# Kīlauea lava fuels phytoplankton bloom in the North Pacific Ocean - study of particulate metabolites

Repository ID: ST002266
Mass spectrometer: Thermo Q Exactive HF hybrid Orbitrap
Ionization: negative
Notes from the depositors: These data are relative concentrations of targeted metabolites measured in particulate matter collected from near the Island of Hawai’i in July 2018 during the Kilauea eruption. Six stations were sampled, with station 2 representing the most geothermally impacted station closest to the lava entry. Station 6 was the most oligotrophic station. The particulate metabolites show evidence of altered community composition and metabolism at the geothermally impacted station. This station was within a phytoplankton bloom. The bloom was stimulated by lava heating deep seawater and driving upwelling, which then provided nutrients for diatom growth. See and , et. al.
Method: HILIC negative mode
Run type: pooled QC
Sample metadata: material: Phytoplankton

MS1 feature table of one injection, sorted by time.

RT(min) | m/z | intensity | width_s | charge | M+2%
8.85 | 194.9055 | 9.2e4 | 9 | - | -
8.85 | 198.8249 | 7.9e4 | 6 | - | -
8.87 | 226.7609 | 2.8e5 | 24 | - | -
8.87 | 276.7187 | 2.7e5 | 23 | - | -
8.87 | 376.8671 | 1.9e5 | 21 | - | -
8.87 | 176.8492 | 1.3e5 | 35 | - | -
8.87 | 81.1034 | 1.0e5 | 24 | - | -
8.87 | 80.7286 | 9.8e4 | 10 | - | -
8.88 | 255.8820 | 2.4e5 | 20 | - | -
8.88 | 61.0368 | 9.4e4 | 21 | - | -
8.90 | 330.8621 | 2.8e5 | 48 | - | -
8.90 | 181.8418 | 2.6e5 | 34 | - | -
8.90 | 219.8978 | 2.1e5 | 32 | - | -
8.90 | 80.9022 | 1.1e5 | 15 | - | -
8.90 | 61.0098 | 1.0e5 | 29 | - | -
8.91 | 179.8670 | 1.5e5 | 20 | - | -
8.91 | 375.6055 | 1.4e5 | 18 | - | -
8.91 | 178.8479 | 1.3e5 | 10 | - | -
8.91 | 320.7294 | 8.9e4 | 7 | - | -
8.91 | 101.0234 | 8.6e4 | 15 | - | -
8.93 | 322.7275 | 1.2e5 | 16 | - | -
8.93 | 98.0236 | 1.0e5 | 8 | - | -
8.93 | 245.8081 | 6.8e4 | 7 | - | -
8.94 | 177.8691 | 3.0e5 | 20 | - | -
8.94 | 175.8711 | 1.3e5 | 20 | - | -
8.94 | 80.9292 | 1.1e5 | 24 | - | -
8.97 | 302.6819 | 1.8e5 | 39 | - | -
8.97 | 382.6230 | 1.6e5 | 23 | - | -
8.97 | 274.8229 | 1.4e5 | 17 | - | -
8.97 | 475.8250 | 1.1e5 | 28 | - | -
8.97 | 384.6208 | 1.1e5 | 20 | - | -
8.97 | 160.8484 | 1.0e5 | 25 | - | -
8.99 | 155.0012 | 3.0e5 | 8 | - | -
8.99 | 282.7124 | 2.6e5 | 25 | - | -
8.99 | 253.8840 | 2.0e5 | 34 | - | -
8.99 | 450.8305 | 1.7e5 | 9 | - | -
8.99 | 269.0085 | 1.4e5 | 6 | - | -
8.99 | 373.6079 | 1.3e5 | 16 | - | -
8.99 | 78.9048 | 1.1e5 | 25 | - | -
8.99 | 205.9006 | 1.1e5 | 31 | - | -
9.01 | 374.8692 | 1.6e5 | 23 | - | -
9.01 | 276.8207 | 1.3e5 | 17 | - | -
9.01 | 89.0233 | 1.0e5 | 17 | - | -
9.01 | 362.6512 | 1.0e5 | 12 | - | -
9.02 | 294.6913 | 2.0e5 | 33 | - | -
9.02 | 452.8287 | 1.5e5 | 9 | - | -
9.02 | 194.9055 | 7.8e4 | 4 | - | -
9.04 | 304.6807 | 1.6e5 | 11 | - | -
9.04 | 358.8567 | 1.2e5 | 21 | - | -
9.04 | 96.9591 | 7.5e4 | 7 | - | -
9.04 | 117.0911 | 5.6e4 | 17 | - | -
9.05 | 367.6486 | 1.3e5 | 13 | - | -
9.07 | 60.9475 | 2.1e5 | 40 | - | -
9.07 | 366.6476 | 1.7e5 | 32 | - | -
9.07 | 196.0646 | 1.3e5 | 26 | - | -
9.07 | 61.0064 | 1.0e5 | 11 | - | -
9.07 | 365.6505 | 9.3e4 | 14 | - | -
9.07 | 298.7864 | 8.0e4 | 15 | - | -
9.07 | 198.8248 | 7.3e4 | 13 | - | -
9.08 | 214.0816 | 2.8e5 | 28 | - | -
9.08 | 61.0024 | 2.1e5 | 9 | - | -
9.08 | 223.8938 | 2.1e5 | 32 | - | -
9.08 | 380.6251 | 1.3e5 | 24 | - | -
9.10 | 306.6786 | 1.5e5 | 21 | - | -
9.10 | 227.7592 | 1.4e5 | 11 | - | -
9.10 | 300.7858 | 8.1e4 | 12 | - | -
9.10 | 382.7118 | 6.8e4 | 5 | - | -
9.11 | 368.6475 | 1.9e5 | 13 | - | -
9.11 | 258.8139 | 1.1e5 | 14 | - | -
9.13 | 60.9666 | 1.7e5 | 13 | - | -
9.13 | 370.6475 | 1.5e5 | 20 | - | -
9.13 | 200.8227 | 1.4e5 | 36 | - | -
9.13 | 384.7110 | 9.1e4 | 14 | - | -
9.13 | 87.0077 | 8.6e4 | 18 | - | -
9.13 | 311.6985 | 7.8e4 | 8 | - | -
9.13 | 182.8399 | 7.5e4 | 5 | - | -
9.13 | 270.7385 | 7.2e4 | 9 | - | -
9.14 | 60.9672 | 1.7e5 | 9 | - | -
9.14 | 114.0550 | 8.7e4 | 10 | - | -
9.16 | 178.8478 | 9.5e4 | 4 | - | -
9.16 | 199.1700 | 9.5e4 | 9 | - | -
9.17 | 218.8962 | 9.3e4 | 16 | - | -
9.17 | 115.0391 | 8.8e4 | 43 | - | -
9.17 | 216.8003 | 7.6e4 | 8 | - | -
9.17 | 260.8116 | 7.5e4 | 6 | - | -
9.19 | 258.7826 | 1.6e5 | 14 | - | -
9.19 | 118.9653 | 7.2e4 | 29 | - | -
9.21 | 76.9902 | 1.3e5 | 42 | - | -
9.21 | 260.7808 | 9.7e4 | 15 | - | -
9.21 | 233.1547 | 9.6e4 | 13 | - | -
9.21 | 228.0702 | 6.2e4 | 5 | - | -
9.22 | 103.9979 | 1.1e5 | 24 | - | -
9.24 | 214.0806 | 2.1e5 | 6 | - | -
9.24 | 256.7847 | 8.8e4 | 13 | - | -
9.25 | 307.6779 | 1.7e5 | 45 | - | -
9.25 | 72.9920 | 9.6e4 | 25 | - | -
9.25 | 283.6376 | 8.5e4 | 44 | - | -
9.27 | 105.9349 | 1.2e5 | 10 | - | -
9.27 | 96.9838 | 8.0e4 | 7 | - | -
9.28 | 60.8694 | 2.7e5 | 7 | - | -
